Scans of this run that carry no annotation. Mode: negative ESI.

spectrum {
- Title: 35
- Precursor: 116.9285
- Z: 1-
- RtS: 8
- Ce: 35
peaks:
99.9254/100.00
116.9281/31.42
}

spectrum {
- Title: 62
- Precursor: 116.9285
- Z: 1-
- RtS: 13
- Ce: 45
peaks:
99.9254/100.00
116.9281/6.13
}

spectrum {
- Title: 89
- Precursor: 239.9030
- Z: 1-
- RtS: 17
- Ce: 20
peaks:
151.9228/100.00
167.9179/21.26
149.9076/13.99
78.1009/12.43
138.0076/12.25
}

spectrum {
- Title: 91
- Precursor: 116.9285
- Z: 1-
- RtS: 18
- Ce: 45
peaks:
99.9254/100.00
116.9281/6.31
}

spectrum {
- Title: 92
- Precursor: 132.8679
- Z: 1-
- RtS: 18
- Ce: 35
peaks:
132.8674/100.00
100.9332/70.12
115.9203/59.91
99.9253/10.89
44.9979/9.00
91.9687/8.16
130.9307/7.53
87.0085/6.98
80.0297/6.64
53.0483/6.59
}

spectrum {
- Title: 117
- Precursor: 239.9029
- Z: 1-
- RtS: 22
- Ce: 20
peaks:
151.9229/100.00
167.9173/16.74
149.9071/16.13
183.9129/8.51
85.0277/7.67
}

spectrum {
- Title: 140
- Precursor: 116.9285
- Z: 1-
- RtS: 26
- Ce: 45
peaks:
99.9254/100.00
116.9281/6.16
}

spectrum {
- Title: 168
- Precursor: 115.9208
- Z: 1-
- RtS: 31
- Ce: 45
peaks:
99.9254/100.00
115.9203/4.81
83.9305/3.98
}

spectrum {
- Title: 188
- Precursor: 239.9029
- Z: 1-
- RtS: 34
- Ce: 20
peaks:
151.9229/100.00
167.9180/23.80
149.9074/14.39
125.0719/8.37
110.0367/8.31
65.8848/7.26
}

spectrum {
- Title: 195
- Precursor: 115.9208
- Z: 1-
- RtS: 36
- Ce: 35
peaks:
99.9254/100.00
115.9203/25.12
83.9307/2.45
}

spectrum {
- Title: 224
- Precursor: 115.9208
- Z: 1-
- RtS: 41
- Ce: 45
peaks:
99.9254/100.00
115.9203/5.15
83.9305/4.41
}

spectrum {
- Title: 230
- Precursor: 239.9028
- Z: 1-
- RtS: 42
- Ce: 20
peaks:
151.9229/100.00
167.9176/22.97
149.9072/22.11
119.1246/7.85
63.9175/7.73
136.9742/7.73
195.9124/7.72
112.9597/7.51
46.9603/6.57
}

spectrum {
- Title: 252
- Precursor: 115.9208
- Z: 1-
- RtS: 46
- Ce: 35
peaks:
99.9254/100.00
115.9203/25.46
83.9306/2.00
}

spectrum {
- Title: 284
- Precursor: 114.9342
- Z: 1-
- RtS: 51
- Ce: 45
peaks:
97.9310/100.00
114.9337/5.45
}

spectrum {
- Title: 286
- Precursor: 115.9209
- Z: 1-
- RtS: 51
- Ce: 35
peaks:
99.9254/100.00
115.9203/20.78
}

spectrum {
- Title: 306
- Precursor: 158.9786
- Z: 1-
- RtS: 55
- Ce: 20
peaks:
132.9808/100.00
104.9859/64.60
44.9978/46.63
116.9859/13.04
88.9910/12.08
89.0241/4.43
130.9831/3.98
99.9253/3.85
102.9884/3.85
72.9961/3.83
59.0135/2.66
73.0292/2.50
}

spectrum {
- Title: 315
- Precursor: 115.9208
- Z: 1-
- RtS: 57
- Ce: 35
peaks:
99.9254/100.00
115.9203/25.95
}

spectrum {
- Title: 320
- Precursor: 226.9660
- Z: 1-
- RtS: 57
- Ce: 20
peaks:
130.9833/100.00
158.9783/88.13
114.9884/12.35
44.9978/5.35
102.9884/5.04
86.9935/2.67
}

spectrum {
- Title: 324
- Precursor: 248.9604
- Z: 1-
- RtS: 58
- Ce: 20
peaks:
112.9852/100.00
44.9978/32.54
}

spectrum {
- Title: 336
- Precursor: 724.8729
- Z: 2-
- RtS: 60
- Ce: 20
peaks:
316.9469/100.00
384.9337/65.97
452.9212/52.25
248.9596/37.16
520.9081/22.94
112.9852/10.17
588.8955/8.36
180.9725/5.94
656.8829/4.28
724.8700/2.53
}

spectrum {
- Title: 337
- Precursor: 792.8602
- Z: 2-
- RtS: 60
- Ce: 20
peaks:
384.9339/100.00
452.9214/71.00
316.9470/52.10
520.9084/49.76
248.9596/35.13
588.8959/20.46
112.9852/9.39
656.8832/7.61
724.8706/5.90
792.8572/4.89
180.9725/4.45
860.8447/2.95
385.9374/2.75
453.9250/2.45
521.9118/2.11
}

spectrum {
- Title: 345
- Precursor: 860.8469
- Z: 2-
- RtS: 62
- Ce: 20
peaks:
452.9212/100.00
520.9083/68.95
316.9469/55.42
384.9337/55.27
588.8957/41.94
248.9596/24.90
656.8830/15.22
112.9851/10.93
724.8702/10.18
792.8571/9.99
860.8441/8.21
928.8310/6.49
180.9725/4.73
996.8184/3.85
1064.8057/2.33
}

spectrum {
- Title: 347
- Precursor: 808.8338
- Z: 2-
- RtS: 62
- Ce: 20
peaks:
384.9339/100.00
452.9214/82.81
316.9470/67.48
520.9084/47.90
248.9596/44.19
588.8959/19.52
112.9852/14.43
536.8825/9.08
468.8952/8.92
656.8832/8.18
400.9081/7.45
180.9725/6.13
724.8704/5.95
604.8700/5.32
792.8572/4.64
740.8444/3.38
672.8571/3.17
808.8312/3.12
385.9373/2.88
453.9250/2.79
860.8441/2.41
876.8182/2.20
}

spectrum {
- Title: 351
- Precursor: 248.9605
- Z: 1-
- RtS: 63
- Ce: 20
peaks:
112.9853/100.00
44.9979/33.59
}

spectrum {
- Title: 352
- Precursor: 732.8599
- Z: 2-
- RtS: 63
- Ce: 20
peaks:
248.9597/100.00
316.9471/94.82
384.9339/66.60
452.9216/64.99
112.9852/63.43
520.9085/60.50
588.8958/57.37
656.8831/34.84
180.9725/25.73
724.8704/22.72
792.8571/11.05
672.8571/8.15
604.8699/7.97
536.8820/6.50
468.8954/5.70
740.8444/5.54
860.8447/5.02
317.9509/4.75
521.9119/4.55
808.8310/4.43
589.8995/4.18
453.9246/3.82
385.9373/3.73
657.8868/3.49
249.9632/3.18
332.9216/2.48
400.9081/2.31
876.8172/2.27
149.6221/2.22
}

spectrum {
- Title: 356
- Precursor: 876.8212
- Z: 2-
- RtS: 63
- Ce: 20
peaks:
452.9212/100.00
520.9082/77.83
384.9337/71.09
316.9469/68.95
588.8956/39.87
248.9596/39.53
112.9852/20.35
656.8828/15.75
536.8821/12.43
468.8951/11.60
724.8698/11.58
604.8697/10.35
792.8568/9.33
180.9725/8.75
860.8434/8.07
808.8306/6.45
740.8438/5.81
876.8176/5.81
672.8566/5.30
928.8302/5.06
944.8043/4.92
400.9081/3.88
996.8176/3.54
1012.7914/3.40
1080.7789/2.49
332.9208/2.11
}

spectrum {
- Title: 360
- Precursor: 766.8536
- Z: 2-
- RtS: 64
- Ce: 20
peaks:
248.9597/100.00
316.9471/86.52
112.9852/63.67
520.9085/63.33
384.9339/63.04
452.9216/60.99
588.8958/59.91
656.8830/42.90
724.8704/31.23
180.9725/24.72
792.8570/21.34
860.8442/11.38
604.8700/8.97
808.8306/8.15
536.8820/7.31
740.8443/7.23
672.8569/7.08
521.9113/5.17
468.8949/5.04
589.8992/4.87
249.9630/4.26
657.8862/4.21
426.9215/4.16
876.8192/4.05
928.8313/4.02
317.9506/4.00
385.9366/3.99
453.9257/3.67
546.8323/3.43
494.9089/3.21
478.8470/2.99
725.8726/2.65
149.6198/2.53
400.9090/2.42
793.8593/2.16
}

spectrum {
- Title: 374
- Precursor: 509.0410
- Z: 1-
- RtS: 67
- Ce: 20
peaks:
305.0781/100.00
112.9854/30.98
237.0909/14.05
306.0812/6.14
373.0650/5.98
180.9726/5.63
248.9599/2.98
}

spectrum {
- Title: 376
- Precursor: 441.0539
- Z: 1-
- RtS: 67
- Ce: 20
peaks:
305.0782/100.00
237.0908/87.01
112.9853/22.16
306.0813/3.36
238.0940/2.98
}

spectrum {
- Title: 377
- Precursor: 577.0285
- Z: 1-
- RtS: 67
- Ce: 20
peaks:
305.0780/100.00
112.9851/30.59
373.0652/11.80
248.9597/11.18
237.0907/9.97
306.0811/9.02
180.9724/6.38
441.0526/5.96
}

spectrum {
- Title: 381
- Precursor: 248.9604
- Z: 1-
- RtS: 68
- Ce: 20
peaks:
112.9852/100.00
124.0069/66.11
44.9978/32.57
}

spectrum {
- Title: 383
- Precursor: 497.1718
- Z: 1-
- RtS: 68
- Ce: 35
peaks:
237.0909/100.00
238.0940/5.95
124.0070/2.69
}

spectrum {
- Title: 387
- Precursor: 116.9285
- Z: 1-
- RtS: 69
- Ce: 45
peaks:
99.9254/100.00
116.9281/5.99
}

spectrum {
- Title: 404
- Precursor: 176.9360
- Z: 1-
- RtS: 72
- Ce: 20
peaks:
78.9587/100.00
158.9249/6.92
176.9355/5.42
}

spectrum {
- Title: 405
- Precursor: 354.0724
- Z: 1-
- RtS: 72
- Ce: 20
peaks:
96.9692/100.00
78.9587/5.26
}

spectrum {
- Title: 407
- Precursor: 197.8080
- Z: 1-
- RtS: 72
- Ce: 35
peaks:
162.8388/100.00
160.8418/38.77
78.9588/9.94
197.8077/2.78
}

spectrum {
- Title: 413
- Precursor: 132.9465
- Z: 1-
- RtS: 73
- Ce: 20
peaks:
96.9693/100.00
78.9587/15.84
}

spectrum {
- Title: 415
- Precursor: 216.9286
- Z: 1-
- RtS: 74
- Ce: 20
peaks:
96.9692/100.00
78.9587/25.78
}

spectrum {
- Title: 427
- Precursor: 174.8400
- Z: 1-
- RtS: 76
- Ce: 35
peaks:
116.9282/100.00
174.8391/78.96
149.6219/78.86
149.6120/54.64
78.9588/52.05
149.6314/45.80
149.6028/38.40
149.5948/17.35
149.6398/16.94
78.8653/15.75
77.2824/15.28
53.4748/15.00
102.1826/14.98
149.6583/14.73
149.5767/14.61
149.6496/14.20
41.6517/14.07
51.2353/13.98
62.8558/13.71
}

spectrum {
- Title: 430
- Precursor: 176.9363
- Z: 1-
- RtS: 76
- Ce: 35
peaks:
78.9587/100.00
158.9250/2.51
78.9186/2.06
}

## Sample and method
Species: Homo sapiens
Instrument: Thermo Orbitrap Fusion Lumos Tribrid
Study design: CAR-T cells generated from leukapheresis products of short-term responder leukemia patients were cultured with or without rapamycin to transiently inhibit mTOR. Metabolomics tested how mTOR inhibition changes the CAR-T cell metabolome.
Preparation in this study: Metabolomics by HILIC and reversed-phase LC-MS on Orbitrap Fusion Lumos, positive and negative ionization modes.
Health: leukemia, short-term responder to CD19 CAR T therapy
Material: CAR-T cells
Treatment: rapamycin (mTOR inhibitor)
Method: reversed-phase negative mode
Data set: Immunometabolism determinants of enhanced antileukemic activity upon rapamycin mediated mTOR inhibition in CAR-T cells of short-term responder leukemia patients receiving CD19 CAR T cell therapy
